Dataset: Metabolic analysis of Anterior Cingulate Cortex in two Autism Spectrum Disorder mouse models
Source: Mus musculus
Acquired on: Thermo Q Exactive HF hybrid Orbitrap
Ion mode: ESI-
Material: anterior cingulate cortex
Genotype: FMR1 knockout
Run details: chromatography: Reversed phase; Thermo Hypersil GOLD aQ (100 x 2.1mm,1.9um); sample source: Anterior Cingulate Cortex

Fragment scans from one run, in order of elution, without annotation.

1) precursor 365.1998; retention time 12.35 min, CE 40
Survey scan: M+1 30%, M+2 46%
60.0209 = 77
62.0934 = 79
116.9284 = 100
180.8224 = 78

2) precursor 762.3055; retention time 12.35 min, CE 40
53.0357 = 46
78.0167 = 41
87.0569 = 46
91.9029 = 50
96.0096 = 100
110.0256 = 71
128.0362 = 96
153.0304 = 57
293.7010 = 53
393.6613 = 49
433.2510 = 49
537.3878 = 52

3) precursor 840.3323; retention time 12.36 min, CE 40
67.0663 = 33
82.0305 = 36
96.0098 = 54
104.9283 = 41
109.0414 = 39
110.0252 = 49
127.0516 = 58
128.0362 = 83
129.0678 = 40
136.9523 = 36
208.1104 = 50
268.7276 = 39
302.2752 = 100
302.3158 = 73
307.2153 = 38

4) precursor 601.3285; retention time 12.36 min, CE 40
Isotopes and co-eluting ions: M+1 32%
85.9183 = 37
123.0953 = 43
139.1552 = 41
143.0464 = 65
206.7773 = 45
272.0929 = 45
306.0775 = 100

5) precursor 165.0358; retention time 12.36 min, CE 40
53.4856 = 21
53.5795 = 20
54.3093 = 18
97.5135 = 26
145.0304 = 100
146.0290 = 32

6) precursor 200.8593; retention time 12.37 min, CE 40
59.0141 = 5
99.9261 = 100
200.8597 = 66

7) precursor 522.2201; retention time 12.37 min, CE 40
108.8948 = 54
129.8983 = 59
284.6866 = 56
302.2974 = 94
504.2114 = 100

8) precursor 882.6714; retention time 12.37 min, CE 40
87.0564 = 59
96.0094 = 74
110.0247 = 59
127.0515 = 100
128.0358 = 94
208.1088 = 69
271.9100 = 58
302.2780 = 57
516.7502 = 55
780.0944 = 45

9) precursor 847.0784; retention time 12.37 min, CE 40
75.1100 = 39
96.0096 = 76
127.0512 = 55
128.0372 = 73
129.0670 = 69
215.9371 = 51
302.2805 = 100
431.4471 = 51
465.9778 = 53
581.9802 = 54
758.2028 = 48
839.8665 = 50

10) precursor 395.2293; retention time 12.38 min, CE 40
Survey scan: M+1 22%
59.0140 = 100
94.0492 = 27
326.1423 = 30
354.3168 = 30

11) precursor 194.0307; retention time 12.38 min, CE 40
59.0140 = 86
64.9876 = 44
130.0179 = 97
176.8956 = 100

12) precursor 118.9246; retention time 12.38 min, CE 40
99.9261 = 2
101.9240 = 4
101.9310 = 1
102.9308 = 1
118.9247 = 100

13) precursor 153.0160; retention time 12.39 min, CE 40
133.0098 = 100
153.0165 = 20

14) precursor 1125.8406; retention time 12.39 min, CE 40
82.0300 = 55
87.0568 = 45
96.0094 = 72
127.0520 = 100
128.0362 = 48
208.1104 = 77
349.7694 = 45
579.9346 = 54
1085.2913 = 48
1092.1406 = 56
1095.0121 = 53
1099.0258 = 58

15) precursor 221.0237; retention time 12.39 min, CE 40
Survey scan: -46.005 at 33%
57.9021 = 2
89.0024 = 12
107.0132 = 2
142.9244 = 3
144.1369 = 2
177.0170 = 3
203.0125 = 3
221.0238 = 100

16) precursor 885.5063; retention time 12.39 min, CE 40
87.0562 = 77
127.0517 = 55
128.0356 = 100
153.1409 = 62
173.0247 = 49
736.2117 = 60

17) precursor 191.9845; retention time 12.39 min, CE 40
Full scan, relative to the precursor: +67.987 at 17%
59.0140 = 100
59.8870 = 4
107.9269 = 6
126.0287 = 5
132.0144 = 5
143.8952 = 6

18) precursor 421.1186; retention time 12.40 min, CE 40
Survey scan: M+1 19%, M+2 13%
142.0401 = 18
142.9248 = 22
173.1010 = 17
206.9739 = 19
240.8609 = 20
251.9234 = 22
292.9491 = 18
317.2038 = 17
421.1188 = 100

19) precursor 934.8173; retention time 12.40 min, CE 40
127.0521 = 75
128.0364 = 62
129.0661 = 65
157.8246 = 53
296.9010 = 57
302.2915 = 100

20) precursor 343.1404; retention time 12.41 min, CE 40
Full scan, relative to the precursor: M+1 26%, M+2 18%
55.0627 = 22
85.0122 = 24
99.9258 = 35
129.0175 = 25
141.9291 = 52
142.9255 = 97
177.9038 = 28
343.1416 = 100

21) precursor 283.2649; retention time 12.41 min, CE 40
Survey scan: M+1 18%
283.1910 = 2
283.2651 = 100
283.3599 = 1

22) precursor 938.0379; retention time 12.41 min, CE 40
88.2252 = 68
99.8416 = 100
119.7795 = 75
123.6453 = 72
128.0355 = 78
150.6164 = 77
199.1501 = 87
244.5389 = 88
404.3235 = 81

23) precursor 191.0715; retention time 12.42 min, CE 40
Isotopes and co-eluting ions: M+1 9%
59.0141 = 100
89.9257 = 10
148.9396 = 31
159.0452 = 14

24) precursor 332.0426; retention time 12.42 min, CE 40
119.0878 = 17
142.9255 = 100
314.0334 = 43
332.0425 = 36

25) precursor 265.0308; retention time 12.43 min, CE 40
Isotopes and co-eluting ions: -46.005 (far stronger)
60.0125 = 5
73.8739 = 5
112.8880 = 6
131.0143 = 18
132.0125 = 6
133.0095 = 100
142.9254 = 15
155.0911 = 5
220.9026 = 6
221.0242 = 25
265.0314 = 29

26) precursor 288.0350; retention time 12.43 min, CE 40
55.8554 = 12
113.6032 = 16
255.2733 = 15
288.0362 = 100

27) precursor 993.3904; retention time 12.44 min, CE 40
128.0357 = 100
133.9269 = 80
203.1488 = 84
305.7414 = 93
598.6892 = 92
699.1951 = 88
870.0781 = 90

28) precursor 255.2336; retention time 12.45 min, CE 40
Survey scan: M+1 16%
63.8078 = 1
255.2337 = 100

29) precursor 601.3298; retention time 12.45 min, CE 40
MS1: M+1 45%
129.9044 = 92
198.8946 = 80
264.8469 = 98
274.2849 = 80
302.3037 = 87
457.3744 = 100

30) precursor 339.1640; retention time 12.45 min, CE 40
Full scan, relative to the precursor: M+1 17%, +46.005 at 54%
172.9414 = 10
183.0129 = 47
187.9678 = 9
302.3015 = 9
304.1655 = 9
328.2278 = 8
339.1640 = 100

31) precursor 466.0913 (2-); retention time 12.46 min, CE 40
121.0297 = 87
159.7688 = 51
178.0283 = 59
274.0495 = 82
302.2913 = 100

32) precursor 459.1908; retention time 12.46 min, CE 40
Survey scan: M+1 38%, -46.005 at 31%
54.4298 = 84
62.8992 = 92
117.4314 = 80
152.1333 = 92
243.3126 = 100

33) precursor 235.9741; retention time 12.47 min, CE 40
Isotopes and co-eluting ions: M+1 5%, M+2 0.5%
59.0140 = 100
191.9845 = 8
235.9743 = 5

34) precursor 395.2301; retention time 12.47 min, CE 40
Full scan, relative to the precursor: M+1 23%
59.0138 = 100
80.7467 = 36
90.2154 = 36
114.1780 = 40
130.9717 = 36
157.3091 = 39
205.6433 = 42

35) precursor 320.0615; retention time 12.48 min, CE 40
51.9944 = 67
66.2789 = 58
125.5546 = 63
302.0486 = 100
304.4934 = 62
320.0573 = 64

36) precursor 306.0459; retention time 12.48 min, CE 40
124.0432 = 8
130.0181 = 21
131.0142 = 26
174.0246 = 89
175.0213 = 76
262.0381 = 10
288.0358 = 100
302.3058 = 11
306.0457 = 30

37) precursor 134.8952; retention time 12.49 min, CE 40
99.9261 = 5
117.9193 = 1
134.8950 = 100

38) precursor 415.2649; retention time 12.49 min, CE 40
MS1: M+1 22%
51.2915 = 51
55.4347 = 62
55.5686 = 48
68.5414 = 45
89.5906 = 48
101.1363 = 62
120.0133 = 100
247.4706 = 49
330.5345 = 57
330.8707 = 60

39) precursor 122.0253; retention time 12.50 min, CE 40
66.0352 = 35
94.0301 = 100
101.1295 = 15
107.8977 = 14
122.0250 = 68

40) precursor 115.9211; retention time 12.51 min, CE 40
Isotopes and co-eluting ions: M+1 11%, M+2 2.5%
99.9261 = 40
115.9210 = 100

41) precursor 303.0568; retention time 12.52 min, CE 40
81.9161 = 11
130.0173 = 25
130.0559 = 10
131.0145 = 14
173.0285 = 46
174.0243 = 100
175.0211 = 25
210.1332 = 13
287.0397 = 90
288.0323 = 12

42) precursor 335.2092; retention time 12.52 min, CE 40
209.1215 = 18
287.1526 = 19
302.2791 = 22
302.3101 = 17
303.1828 = 65
335.2085 = 100

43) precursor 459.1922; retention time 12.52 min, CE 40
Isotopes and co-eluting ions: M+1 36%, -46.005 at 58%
62.9303 = 79
157.8280 = 100
256.7693 = 95
286.0921 = 98

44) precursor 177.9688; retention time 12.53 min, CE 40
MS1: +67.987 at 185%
59.0140 = 100
59.3931 = 9
73.5351 = 9
108.1001 = 7
140.6420 = 9
161.6698 = 8

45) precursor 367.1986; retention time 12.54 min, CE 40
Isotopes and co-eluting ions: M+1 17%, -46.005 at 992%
91.1015 = 63
102.9283 = 46
139.0406 = 53
302.2839 = 100

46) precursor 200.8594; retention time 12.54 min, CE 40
99.9261 = 100
200.8596 = 69

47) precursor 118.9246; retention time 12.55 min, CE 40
99.9259 = 2
101.9243 = 4
118.9246 = 100

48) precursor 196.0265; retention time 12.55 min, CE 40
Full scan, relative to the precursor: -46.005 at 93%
63.9180 = 32
107.1053 = 38
132.0135 = 100
133.0101 = 85
176.0199 = 64

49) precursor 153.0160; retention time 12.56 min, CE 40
52.3308 = 7
98.9748 = 5
125.3131 = 5
128.7656 = 5
133.0098 = 100
153.0165 = 21

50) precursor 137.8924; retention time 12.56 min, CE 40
50.0583 = 14
57.0284 = 12
77.9438 = 14
137.8924 = 100

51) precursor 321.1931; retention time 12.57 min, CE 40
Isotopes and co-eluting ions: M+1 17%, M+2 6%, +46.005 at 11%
74.9909 = 4
76.9703 = 44
94.9809 = 9
134.9940 = 3
136.9733 = 3
142.9256 = 2
150.9894 = 9
152.9687 = 5
161.0105 = 2
193.7657 = 2
287.1511 = 6
302.2910 = 3
303.1824 = 41
305.1611 = 6
321.1927 = 100

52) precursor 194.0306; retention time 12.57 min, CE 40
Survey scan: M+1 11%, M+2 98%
59.0141 = 100
109.9255 = 44
130.0179 = 73
131.0151 = 60
176.8950 = 69

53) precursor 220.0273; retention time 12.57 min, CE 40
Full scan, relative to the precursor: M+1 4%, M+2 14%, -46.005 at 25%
55.0065 = 1
87.0068 = 2
88.0058 = 4
89.0026 = 8
117.9286 = 2
118.9262 = 2
142.9252 = 2
143.9253 = 8
146.8372 = 2
176.0198 = 3
202.0179 = 2
202.8507 = 3
220.0272 = 100

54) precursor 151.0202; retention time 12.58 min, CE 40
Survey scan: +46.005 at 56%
88.9927 = 5
118.9003 = 9
131.0142 = 100
132.0130 = 22
136.0163 = 19
151.0215 = 9

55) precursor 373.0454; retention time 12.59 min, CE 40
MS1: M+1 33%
83.9537 = 39
225.0095 = 63
284.9554 = 41
357.0137 = 100
373.0484 = 43

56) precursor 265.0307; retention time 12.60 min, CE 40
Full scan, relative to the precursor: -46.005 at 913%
80.9659 = 5
131.0137 = 17
133.0095 = 100
142.9253 = 10
143.1280 = 5
221.0237 = 19
247.0208 = 6
265.0319 = 30

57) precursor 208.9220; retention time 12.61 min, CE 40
59.0141 = 18
114.9367 = 12
178.9111 = 100
208.9218 = 28

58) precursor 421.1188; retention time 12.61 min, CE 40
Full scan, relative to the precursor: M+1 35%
52.9769 = 29
106.0761 = 31
175.8200 = 36
210.2527 = 35
421.1166 = 100

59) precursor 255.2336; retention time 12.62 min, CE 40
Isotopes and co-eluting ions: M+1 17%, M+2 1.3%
124.8901 = 1
255.2335 = 100

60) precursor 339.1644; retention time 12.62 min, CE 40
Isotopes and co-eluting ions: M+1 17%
183.0125 = 47
257.1962 = 4
329.7179 = 4
339.1639 = 100

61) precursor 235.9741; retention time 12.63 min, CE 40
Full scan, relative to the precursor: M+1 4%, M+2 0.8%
59.0140 = 100
191.9845 = 7
235.9742 = 6

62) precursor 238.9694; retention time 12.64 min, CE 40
57.4845 = 6
59.0140 = 100
116.9288 = 24
223.0294 = 13

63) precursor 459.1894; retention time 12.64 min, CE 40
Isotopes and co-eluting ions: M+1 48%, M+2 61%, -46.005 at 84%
56.3128 = 66
73.0764 = 69
88.8503 = 62
154.9484 = 100
161.3855 = 55
205.3958 = 57
238.1114 = 56
